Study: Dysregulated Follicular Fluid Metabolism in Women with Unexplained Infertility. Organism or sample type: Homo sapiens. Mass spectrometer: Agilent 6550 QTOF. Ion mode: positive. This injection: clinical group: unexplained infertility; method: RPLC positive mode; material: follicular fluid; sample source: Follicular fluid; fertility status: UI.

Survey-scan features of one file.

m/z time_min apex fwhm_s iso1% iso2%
820.7165 12.74 2.1e3 132 - -
871.6163 12.74 1.7e3 50 - -
824.1522 12.74 1.2e3 33 - -
678.4696 12.74 1.1e3 23 - -
843.7174 12.80 9.9e3 61 - -
858.7164 12.80 4.6e3 69 47 -
889.6097 12.80 2.8e3 59 - -
898.7132 12.80 2.6e3 60 - -
894.6159 12.84 3.7e3 70 - -
883.7221 12.84 2.5e3 63 - -
845.7210 12.84 2.2e3 76 - -
863.6318 12.84 1.9e3 41 - -
922.7125 12.84 1.7e3 58 - -
892.5981 12.84 1.4e3 16 - -
590.4190 12.84 1.4e3 48 - -
908.7330 12.90 4.0e3 84 46 -
576.3230 12.90 2.2e3 111 - -
875.6453 12.90 1.8e3 40 - -
906.5837 12.90 1.7e3 40 - -
883.6154 12.90 1.7e3 44 - -
867.6496 12.90 1.5e3 28 - -
568.5606 12.96 6.4e3 199 - -
429.3663 12.96 4.2e3 98 - -
867.5959 12.96 3.6e3 73 55 51
881.6115 12.96 3.2e3 61 - -
891.5991 12.96 2.4e3 73 69 -
903.5700 12.96 1.8e3 40 - -
368.4189 12.96 1.8e3 172 - -
317.2399 12.96 1.8e3 74 - -
947.5638 12.96 1.3e3 21 - -
895.6266 13.01 1.1e4 57 51 45
893.6125 13.01 6.1e3 66 - -
844.7218 13.01 5.6e3 68 - -
887.5953 13.01 2.0e3 68 - -
873.6321 13.01 1.8e3 47 - -
861.6033 13.01 1.6e3 48 - -
890.6144 13.01 1.5e3 37 - -
513.4995 13.09 5.3e3 136 - -
312.1550 13.09 3.9e3 89 - -
905.5797 13.09 2.7e3 59 - -
105.0680 13.09 2.4e3 270 - -
400.3355 13.09 2.2e3 233 - -
955.5920 13.09 2.2e3 53 - -
884.7353 13.09 1.9e3 58 - -
860.7499 13.09 1.6e3 77 - -
908.5949 13.09 1.5e3 41 - -
415.2053 13.14 1.4e4 186 28 -
119.0838 13.14 5.9e3 191 - -
304.2948 13.14 3.3e3 258 - -
953.5783 13.14 2.7e3 59 69 -
424.3412 13.14 2.2e3 244 - -
957.6209 13.14 1.9e3 50 - -
764.5432 13.14 1.6e3 30 - -
342.2585 13.14 1.4e3 58 - -
286.1393 13.19 1.8e4 126 20 -
540.5276 13.19 1.6e4 165 35 -
637.2960 13.19 6.0e3 122 40 -
426.3507 13.19 2.4e3 249 - -
882.6130 13.19 2.1e3 51 - -
536.4292 13.25 2.7e3 95 - -
446.2474 13.25 2.5e3 217 - -
569.5634 13.25 2.5e3 217 - -
951.5693 13.25 1.9e3 71 - -
531.3975 13.25 1.9e3 113 - -
752.5505 13.25 1.8e3 151 - -
274.2695 13.30 1.4e4 256 20 -
512.4961 13.30 1.3e4 174 - -
432.2319 13.30 7.9e3 143 30 -
387.1757 13.30 1.9e3 63 - -
919.8359 13.30 1.7e3 36 - -
724.5246 13.30 1.7e3 36 - -
750.5330 13.30 1.6e3 81 - -
360.3082 13.30 1.6e3 87 - -
933.8515 13.30 1.4e3 34 - -
696.3691 13.35 4.3e3 136 - -
664.5776 13.35 3.0e3 117 50 -
283.2776 13.35 2.3e3 242 - -
592.4527 13.35 2.2e3 140 - -
668.3380 13.35 2.1e3 108 - -
430.3741 13.41 3.9e3 128 - -
235.1759 13.41 3.4e3 233 - -
640.5764 13.41 3.2e3 128 44 -
662.5618 13.41 2.3e3 121 - -
328.2071 13.41 2.0e3 40 - -
720.6471 13.41 1.8e3 61 - -
265.1857 13.41 1.7e3 57 - -
642.5898 13.41 1.7e3 104 - -
694.6396 13.46 4.5e3 136 53 -
638.5625 13.46 2.9e3 128 - -
484.4649 13.46 2.5e3 222 - -
666.5959 13.46 2.2e3 103 - -
368.2769 13.46 2.0e3 215 - -
892.8162 13.46 1.7e3 43 - -
718.6392 13.53 8.1e3 113 - -
818.5940 13.53 5.4e3 236 - -
474.2785 13.53 3.6e3 234 - -
583.2465 13.53 2.9e3 227 - -
697.3725 13.53 2.1e3 107 - -
940.8105 13.53 2.1e3 127 - -
554.4536 13.53 2.1e3 251 - -
932.6057 13.53 1.4e3 37 - -
530.3401 13.57 2.7e3 246 - -
246.2384 13.57 2.1e3 280 - -
938.8006 13.63 1.4e3 33 - -
719.6425 13.69 4.5e3 117 - -
302.3001 13.69 2.6e3 264 - -
370.2890 13.69 2.3e3 196 - -
286.2116 13.69 2.2e3 238 - -
763.3884 13.69 2.1e3 116 - -
424.3348 13.69 2.0e3 27 - -
817.5800 13.69 1.7e3 126 - -
118.0850 13.74 1.5e4 90 - -
796.5171 13.74 1.8e3 89 - -
534.2865 13.74 1.7e3 44 - -
314.2271 13.79 2.3e3 247 - -
115.0518 13.79 2.2e3 183 - -
753.5749 13.86 2.2e3 254 - -
284.2890 13.86 1.4e3 17 - -
863.5048 13.91 2.7e3 207 - -
486.2595 13.91 2.0e3 179 - -
431.3776 13.96 2.4e3 217 - -
778.5298 14.02 2.0e3 252 - -
716.5368 14.02 1.7e3 183 - -
854.5557 14.02 1.7e3 173 - -
538.3306 14.02 1.6e3 20 - -
238.0959 14.08 3.5e3 258 - -
769.6522 14.08 2.0e3 228 - -
836.7563 14.08 1.4e3 41 - -
648.3862 14.20 2.7e3 233 - -
834.4915 14.20 1.6e3 47 - -
376.2275 14.26 2.4e3 197 - -
313.1861 14.26 2.0e3 194 - -
308.2024 14.26 1.8e3 170 - -
182.1868 14.26 1.5e3 33 - -
830.5563 14.31 9.0e3 216 49 -
793.5819 14.31 5.8e3 232 - -
776.5749 14.31 1.7e3 195 - -
723.5258 14.38 2.3e3 252 - -
210.1308 14.38 1.7e3 67 - -
764.5424 14.38 1.6e3 45 - -
532.3755 14.38 1.5e3 40 - -
869.5351 14.38 1.3e3 132 - -
805.5446 14.45 1.2e4 216 - -
828.5405 14.45 7.1e3 216 - -
898.4640 14.45 2.6e3 201 - -
767.5674 14.50 1.2e4 226 - -
299.2040 14.50 1.9e3 202 - -
857.5744 14.50 1.9e3 202 - -
920.4642 14.50 1.8e3 173 - -
757.5470 14.56 8.7e3 223 - -
656.5732 14.56 2.3e3 206 - -
547.3929 14.56 1.3e3 50 - -
816.5768 14.63 3.1e3 123 - -
858.5857 14.63 2.7e3 222 64 -
952.5167 14.63 1.7e3 70 - -
840.5076 14.69 5.8e3 207 48 -
790.5626 14.69 5.6e3 169 - -
607.2554 14.69 3.2e3 238 - -
754.5729 14.69 1.5e3 26 - -
860.5110 14.69 1.4e3 33 - -
278.1922 14.69 1.4e3 23 - -
559.2859 14.69 1.3e3 41 - -
466.4024 14.75 3.7e3 240 - -
137.0937 14.75 1.4e3 79 - -
823.4587 14.75 1.4e3 125 - -
344.2028 14.75 1.3e3 27 - -
914.5244 14.75 1.3e3 23 - -
328.2218 14.81 3.3e3 34 - -
896.4592 14.81 2.4e3 182 - -
584.4648 14.81 2.3e3 269 - -
290.2639 14.81 2.2e3 249 - -
886.5058 14.81 2.1e3 191 - -
932.6088 14.81 1.6e3 115 - -
862.5001 14.87 5.0e3 207 - -
890.5278 14.87 3.7e3 195 56 67
791.5654 14.87 2.8e3 223 - -
910.5227 14.87 1.9e3 186 - -
833.5758 14.94 1.3e4 208 - -
866.5277 14.94 5.7e3 200 - -
926.5040 14.94 2.2e3 209 - -
309.3211 14.94 2.2e3 199 - -
357.2405 14.94 1.6e3 23 - -
135.0776 14.94 1.5e3 31 - -
311.2279 15.01 1.4e4 263 - -
281.2903 15.01 4.9e3 229 - -
856.5709 15.01 3.6e3 201 - -
123.0784 15.01 3.5e3 253 - -
842.5144 15.01 2.6e3 219 - -
756.6252 15.01 1.8e3 66 - -
532.3773 15.01 1.6e3 100 - -
881.7064 15.01 1.4e3 38 - -
774.5895 15.06 6.0e3 231 44 -
864.5099 15.06 4.4e3 202 - -
900.4917 15.06 3.7e3 216 67 -
634.3709 15.06 2.2e3 212 - -
846.6230 15.06 1.6e3 110 - -
905.7048 15.06 1.2e3 42 - -
772.6058 15.13 9.0e3 31 - -
838.4989 15.13 7.9e3 202 52 -
773.5807 15.13 6.0e3 224 - -
829.5443 15.13 4.0e3 208 - -
819.5971 15.13 2.9e3 216 - -
722.5131 15.13 2.6e3 237 - -
179.1397 15.13 1.9e3 155 - -
338.2193 15.13 1.7e3 161 - -
841.6335 15.13 1.5e3 45 - -
284.2894 15.13 1.4e3 48 - -
866.6502 15.13 1.3e3 45 - -
792.5788 15.20 1.2e4 226 - -
312.2310 15.20 3.0e3 252 - -
924.4911 15.20 2.9e3 202 - -
899.4819 15.20 2.6e3 216 - -
902.5062 15.20 2.3e3 203 - -
208.1296 15.20 1.9e3 209 - -
923.4824 15.20 1.8e3 149 - -
856.7008 15.20 1.5e3 26 - -
796.5191 15.20 1.5e3 30 - -
906.7177 15.20 1.4e3 26 - -
951.5094 15.20 1.3e3 44 - -
861.6047 15.20 1.3e3 34 - -
422.3773 15.26 3.9e3 233 - -
867.5316 15.26 2.9e3 207 - -
868.5337 15.26 2.8e3 207 - -
265.1857 15.26 1.8e3 110 - -
948.4889 15.26 1.6e3 158 - -
278.1919 15.26 1.4e3 57 - -
707.5313 15.26 1.3e3 53 - -
743.5678 15.33 9.8e3 226 - -
764.5896 15.33 2.8e3 121 - -
865.5140 15.33 2.3e3 191 - -
805.6049 15.33 1.7e3 19 - -
421.2578 15.33 1.7e3 125 - -
628.4894 15.33 1.7e3 174 - -
878.5113 15.33 1.6e3 137 - -
925.5001 15.38 2.4e3 216 - -
922.4702 15.38 1.9e3 137 - -
344.2091 15.38 1.6e3 25 - -
340.2351 15.44 2.4e3 237 - -
800.6045 15.51 3.2e3 149 - -
436.3921 15.51 2.7e3 239 - -
326.2174 15.51 1.9e3 244 - -
927.5175 15.51 1.9e3 187 - -
141.9804 15.56 2.5e3 255 - -
755.5318 15.56 1.9e3 173 - -
237.1074 15.56 1.6e3 64 - -
598.4792 15.56 1.5e3 41 - -
864.7874 15.56 1.3e3 34 - -
745.5820 15.62 7.4e3 226 - -
545.4520 15.62 1.7e3 99 - -
899.5336 15.62 1.4e3 26 - -
331.2123 15.69 1.3e4 217 - -
772.5822 15.69 1.2e4 184 - -
292.2071 15.69 1.8e3 137 - -
350.2474 15.69 1.2e3 48 - -
627.5262 15.69 1.2e3 26 - -
139.9854 15.75 5.9e3 224 - -
844.5270 15.75 1.3e3 27 - -
897.4636 15.75 1.2e3 40 - -
733.5469 15.81 6.7e3 219 - -
639.6496 15.81 4.5e3 202 - -
430.3993 15.81 1.8e3 137 - -
316.2067 15.81 1.7e3 172 - -
210.1312 15.81 1.5e3 80 - -
223.1365 15.81 1.4e3 23 - -
164.9269 15.88 6.4e3 157 - -
298.1979 15.88 6.3e3 210 - -
754.5291 15.88 3.1e3 223 - -
928.5245 15.88 2.3e3 185 - -
240.1764 15.88 2.1e3 169 - -
279.2011 15.88 1.5e3 80 - -
478.3821 15.88 1.4e3 31 - -
129.0946 15.95 2.8e3 176 - -
748.5863 15.95 1.8e3 24 - -
822.7418 15.95 1.6e3 50 - -
578.2704 15.95 1.4e3 41 - -
732.5438 16.00 1.5e4 224 - -
297.1916 16.00 8.7e3 206 - -
297.2113 16.00 7.8e3 255 - -
332.2143 16.00 4.1e3 218 - -
328.2064 16.00 2.7e3 135 - -
754.5779 16.00 1.4e3 46 - -
137.0936 16.00 1.4e3 27 - -
841.6980 16.00 1.3e3 27 - -
436.3355 16.07 1.4e4 233 29 -
127.0974 16.07 7.3e3 170 - -
492.3094 16.07 6.8e3 233 31 -
327.2012 16.07 5.8e3 223 - -
130.1565 16.07 5.8e3 229 - -
594.5921 16.07 5.4e3 232 - -
584.2533 16.07 3.8e3 211 - -
838.6688 16.07 3.5e3 44 56 -
706.5277 16.07 3.3e3 220 - -
706.4264 16.07 1.7e3 93 - -
142.9454 16.07 1.5e3 88 - -
368.2756 16.07 1.3e3 27 - -
712.6350 16.07 1.3e3 27 - -
102.1259 16.14 1.7e4 207 - -
464.3665 16.14 1.5e4 227 33 -
434.2683 16.14 1.3e4 224 27 -
282.2747 16.14 7.9e3 256 - -
544.4490 16.14 3.7e3 217 - -
242.1249 16.14 3.3e3 202 - -
352.2282 16.14 2.4e3 213 - -
372.2509 16.14 2.3e3 239 - -
202.1767 16.14 2.2e3 160 - -
283.1709 16.14 2.1e3 232 - -
480.4187 16.14 2.1e3 246 - -
684.6038 16.14 1.9e3 178 - -
274.2120 16.14 1.8e3 192 - -
652.6611 16.14 1.7e3 129 - -
756.6276 16.14 1.7e3 69 - -
622.6140 16.14 1.6e3 43 - -
600.5082 16.14 1.3e3 43 - -
429.3980 16.20 6.2e3 213 - -
420.2528 16.20 5.4e3 229 - -
328.2249 16.20 3.9e3 220 - -
378.3515 16.20 2.8e3 206 - -
510.4282 16.20 2.7e3 257 - -
174.1246 16.20 1.9e3 187 - -
670.4299 16.20 1.5e3 103 - -
676.4463 16.20 1.4e3 37 - -
895.6204 16.20 1.3e3 28 - -
108.0787 16.28 8.9e3 278 - -
624.6306 16.28 8.3e3 199 45 -
558.2830 16.28 5.0e3 213 28 -
506.3297 16.28 4.0e3 217 - -
284.2017 16.28 3.7e3 219 - -
526.4233 16.28 3.7e3 253 - -
822.4546 16.28 3.0e3 240 - -
734.4015 16.28 2.3e3 220 - -
450.3511 16.28 1.6e3 118 - -
587.5396 16.28 1.5e3 20 - -
596.5990 16.33 1.1e4 217 47 -
638.6465 16.33 9.8e3 212 - -
546.3896 16.33 4.0e3 221 38 -
509.4962 16.33 3.5e3 224 - -
482.3976 16.33 3.3e3 243 - -
570.4491 16.33 3.1e3 253 - -
512.4082 16.33 2.6e3 264 - -
572.4791 16.33 2.4e3 232 - -
556.4342 16.33 2.3e3 256 - -
165.1244 16.33 2.0e3 202 - -
559.5085 16.33 2.0e3 202 - -
658.5025 16.33 1.8e3 243 - -
397.1783 16.33 1.6e3 80 - -
590.4198 16.33 1.5e3 173 - -
257.1855 16.33 1.5e3 54 - -
638.5621 16.33 1.4e3 32 - -
569.5668 16.33 1.3e3 37 - -
593.5894 16.41 1.2e4 236 - -
249.1804 16.41 5.2e3 227 - -
235.1287 16.41 5.1e3 243 - -
540.4373 16.41 3.2e3 256 - -
149.0932 16.41 2.7e3 65 - -
614.4746 16.41 2.5e3 253 - -
468.3829 16.41 2.3e3 246 - -
438.3713 16.41 2.2e3 244 - -
392.3670 16.41 2.1e3 190 - -
344.2023 16.41 2.0e3 93 - -
186.0621 16.41 2.0e3 25 - -
600.4595 16.41 1.8e3 257 - -
443.3287 16.41 1.8e3 150 - -
690.3048 16.41 1.7e3 29 - -
692.4121 16.41 1.3e3 32 - -
261.1270 16.46 3.4e3 224 - -
217.1012 16.46 2.8e3 273 - -
695.6425 16.46 2.5e3 40 - -
305.1521 16.46 2.2e3 190 - -
199.9737 16.46 2.0e3 69 - -
834.4889 16.46 2.0e3 106 - -
860.5105 16.46 1.9e3 35 - -
411.1925 16.46 1.7e3 25 - -
344.2201 16.46 1.6e3 52 - -
858.4925 16.46 1.5e3 30 - -
663.4445 16.53 5.9e3 239 55 -
239.1451 16.53 4.0e3 211 - -
448.2983 16.53 3.0e3 229 - -
116.1049 16.53 3.0e3 43 - -
195.1197 16.53 2.8e3 211 - -
832.4828 16.53 2.6e3 44 - -
209.1497 16.53 1.9e3 255 - -
887.5883 16.53 1.9e3 20 - -
464.2803 16.53 1.6e3 27 - -
446.2480 16.53 1.4e3 19 - -
419.3092 16.62 8.5e3 212 29 -
391.2781 16.62 8.2e3 221 30 -
310.3058 16.62 5.1e3 239 - -
384.3409 16.62 4.2e3 212 - -
253.0103 16.62 2.8e3 35 - -
485.3514 16.62 2.8e3 64 - -
279.1546 16.62 2.7e3 234 - -
327.2950 16.62 2.6e3 216 - -
128.1044 16.62 2.4e3 209 - -
848.4564 16.62 2.4e3 22 - -
516.4179 16.62 2.3e3 227 - -
165.0879 16.62 2.2e3 229 - -
237.1445 16.62 2.1e3 219 - -
193.1191 16.62 1.9e3 73 - -
856.4796 16.62 1.9e3 27 - -
850.4633 16.62 1.9e3 27 - -
